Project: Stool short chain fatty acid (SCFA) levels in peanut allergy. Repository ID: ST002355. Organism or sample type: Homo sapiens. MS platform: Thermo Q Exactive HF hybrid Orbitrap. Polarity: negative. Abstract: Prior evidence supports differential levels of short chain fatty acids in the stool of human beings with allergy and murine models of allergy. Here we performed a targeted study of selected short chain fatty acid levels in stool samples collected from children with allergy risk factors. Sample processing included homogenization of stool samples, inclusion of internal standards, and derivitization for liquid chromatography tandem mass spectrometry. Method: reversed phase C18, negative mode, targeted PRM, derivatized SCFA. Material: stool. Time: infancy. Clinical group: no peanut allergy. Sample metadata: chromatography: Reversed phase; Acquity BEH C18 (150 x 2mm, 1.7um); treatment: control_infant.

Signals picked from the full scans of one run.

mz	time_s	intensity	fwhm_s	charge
320.8710	563	4.6e3	10	-
207.1022	563	4.2e3	5	-
390.8921	563	3.6e3	3	-
293.8849	563	9.8e3	11	-
356.8307	563	7.8e3	11	-
222.9107	563	7.3e3	11	-
271.1553	563	6.3e3	5	-
401.8855	563	4.9e3	10	-
257.8191	563	4.8e3	9	-
327.8593	563	3.9e3	9	-
217.9278	564	1.4e4	3	-
241.8823	564	1.1e4	11	-
235.9907	564	9.5e3	4	-
429.8596	564	6.9e3	11	-
174.9967	564	6.5e3	4	-
327.1273	564	6.0e3	6	-
244.9477	564	4.2e3	9	-
207.9838	564	3.8e3	6	-
417.9252	564	3.6e3	4	-
215.9298	564	1.5e4	3	-
226.1526	564	4.7e3	6	-
314.8507	564	4.4e3	10	-
196.8847	564	3.7e3	2	-
354.8958	564	3.6e3	4	-
304.0576	564	1.1e4	3	-
255.8220	564	4.7e3	10	-
187.9337	564	4.3e3	9	-
154.8975	564	4.0e3	2	-
399.9198	565	1.1e4	12	-
262.8512	565	5.4e3	9	-
254.9056	565	4.6e3	10	-
407.1876	565	4.5e3	9	-
332.0770	565	1.4e4	3	-
187.0968	565	9.4e3	12	-
466.9522	565	7.4e3	3	-
162.0187	565	6.3e3	10	-
388.8786	565	6.2e3	11	-
229.1079	565	4.0e3	3	-
315.8333	565	3.9e3	9	-
301.9182	565	1.3e4	13	-
426.9625	565	8.3e3	3	-
477.0109	565	7.4e3	3	-
464.9548	565	7.3e3	3	-
287.9055	565	6.6e3	11	-
430.9760	565	5.9e3	2	-
429.9680	565	3.8e3	3	-
241.8919	565	1.2e4	11	-
449.0156	565	1.1e4	3	-
343.1585	565	1.0e4	10	-
428.9784	565	7.8e3	2	-
476.0023	565	7.8e3	3	-
425.1619	565	5.4e3	3	-
188.8869	565	3.9e3	7	-
389.0386	565	3.7e3	1	-
185.0424	565	3.7e3	8	-
433.8716	566	8.7e3	12	-
467.0545	566	6.3e3	3	-
157.8710	566	5.8e3	5	-
427.9706	566	5.3e3	3	-
235.8620	566	9.6e3	4	-
428.9605	566	7.9e3	3	-
339.9084	566	7.7e3	10	-
233.9465	566	7.6e3	11	-
387.8754	566	6.4e3	9	-
435.0439	566	5.9e3	2	-
307.8560	566	4.7e3	7	-
174.0012	566	4.4e3	6	-
207.8777	566	4.2e3	8	-
298.9433	566	4.0e3	2	-
160.9819	566	3.8e3	3	-
321.9116	566	3.7e3	3	-
355.8616	566	3.7e3	3	-
329.8385	566	1.3e4	12	-
280.8983	566	1.1e4	9	-
309.8565	566	9.6e3	11	-
321.9426	566	6.0e3	7	-
305.9177	566	5.4e3	9	-
196.9463	567	1.3e4	5	-
267.8480	567	5.5e3	10	-
190.9466	567	6.5e3	10	-
273.9234	567	4.8e3	8	-
248.8997	567	4.4e3	9	-
265.0306	567	4.5e3	10	-
210.9832	567	4.4e3	8	-
181.9464	567	4.0e3	5	-
214.8789	567	3.9e3	3	-
207.9843	567	3.7e3	4	-
169.8328	568	1.1e4	9	-
189.9205	568	9.5e3	12	-
432.1356	568	6.3e3	3	-
167.8358	568	1.1e4	9	-
174.9967	568	6.0e3	4	-
240.9107	568	4.3e3	9	-
201.9055	568	1.3e4	13	-
182.8993	568	1.1e4	13	-
235.9907	568	9.4e3	4	-
261.8924	568	5.1e3	10	-
383.2077	568	4.4e3	4	-
417.9251	568	3.7e3	4	-
241.1443	568	4.7e3	6	-
371.1534	569	2.1e4	14	-
219.9497	569	4.4e3	10	-
250.8873	569	9.8e3	11	-
227.1286	569	7.4e3	4	-
207.8775	569	3.8e3	1	-
327.1637	570	9.0e3	4	-
327.9212	570	7.1e3	11	-
216.9368	570	6.6e3	11	-
229.1442	570	4.6e3	3	-
185.0812	570	4.3e3	11	-
366.8749	570	4.3e3	3	-
253.1444	570	4.2e3	7	-
160.9145	570	4.0e3	4	-
297.9007	570	7.1e3	11	-
227.9813	570	5.5e3	1	-
230.7663	570	1.1e4	2	-
196.9406	571	6.9e3	12	-
235.9899	571	9.5e3	2	-
401.9254	571	1.7e4	4	-
349.0484	572	2.3e4	4	-
185.9153	572	2.0e4	5	-
442.0039	572	2.0e4	4	-
380.0509	572	2.0e4	4	-
303.1164	572	1.7e4	4	-
355.1584	572	1.7e4	4	-
468.8968	572	1.7e4	6	-
434.0275	572	1.8e4	3	-
246.9645	572	1.6e4	3	-
382.0500	573	2.3e4	4	-
196.9463	573	2.1e4	7	-
254.9165	573	1.9e4	4	-
152.0455	573	1.9e4	5	-
178.8146	573	1.7e4	3	-
232.7638	573	2.0e4	3	-
225.1434	573	1.7e4	4	-
174.9142	574	8.8e3	6	-
211.0970	575	1.2e4	2	-
196.9463	575	1.5e4	5	-
299.0996	575	1.1e4	2	-
197.9396	575	7.6e3	9	-
329.2333	576	1.5e4	2	-
235.8616	576	1.1e4	17	-
159.1017	576	4.1e3	10	-
234.7613	576	7.7e3	4	-
268.8684	576	4.6e3	7	-
327.8593	576	4.6e3	51	-
173.1175	576	7.8e3	3	-
228.9937	576	4.9e3	2	-
254.9055	576	4.3e3	1	-
228.9600	576	5.0e3	32	-
332.9322	576	4.3e3	2	-
174.0012	576	3.8e3	2	-
244.9476	577	4.4e3	29	-
308.1563	577	3.9e3	4	-
234.1579	577	3.9e3	25	-
181.9464	577	3.8e3	2	-
318.9521	577	4.0e3	3	-
365.8889	577	5.4e3	4	-
324.8822	577	4.3e3	4	-
351.9008	577	4.0e3	67	-
366.8748	577	3.8e3	2	-
227.1285	577	1.0e4	4	-
379.9219	577	3.9e3	6	-
375.8443	578	3.6e3	3	-
466.8741	578	3.6e3	7	-
180.0407	578	5.7e3	7	-
254.9207	579	6.0e3	5	-
199.9357	579	4.6e3	35	-
417.9252	579	4.5e3	34	-
166.9260	579	4.3e3	2	-
154.9896	579	4.3e3	37	-
225.1494	579	3.8e3	2	-
219.9309	579	3.7e3	4	-
226.9273	579	6.6e3	29	-
341.1428	579	1.4e4	9	1
171.9799	579	7.5e3	3	-
157.8712	579	6.5e3	2	-
438.2792	579	5.6e3	10	-
248.8998	579	4.6e3	4	-
188.9325	579	4.6e3	55	-
183.9125	579	4.5e3	52	-
187.1333	579	3.7e3	2	-
160.9145	579	3.7e3	7	-
242.1759	579	5.1e3	15	-
174.0013	579	4.4e3	52	-
199.0970	579	4.2e3	5	-
241.1442	580	1.7e4	10	-
180.9292	580	4.9e3	21	-
284.9247	580	3.9e3	4	-
151.0391	580	9.4e3	19	-
235.9909	580	9.0e3	4	-
174.9963	580	5.5e3	9	-
437.2757	580	1.8e4	14	-
181.0157	580	4.5e3	14	-
345.8643	580	4.1e3	44	-
184.8952	581	4.7e3	5	-
237.9075	581	4.3e3	2	-
295.8818	581	3.8e3	4	-
187.8882	581	4.2e3	7	-
187.1333	581	3.7e3	5	-
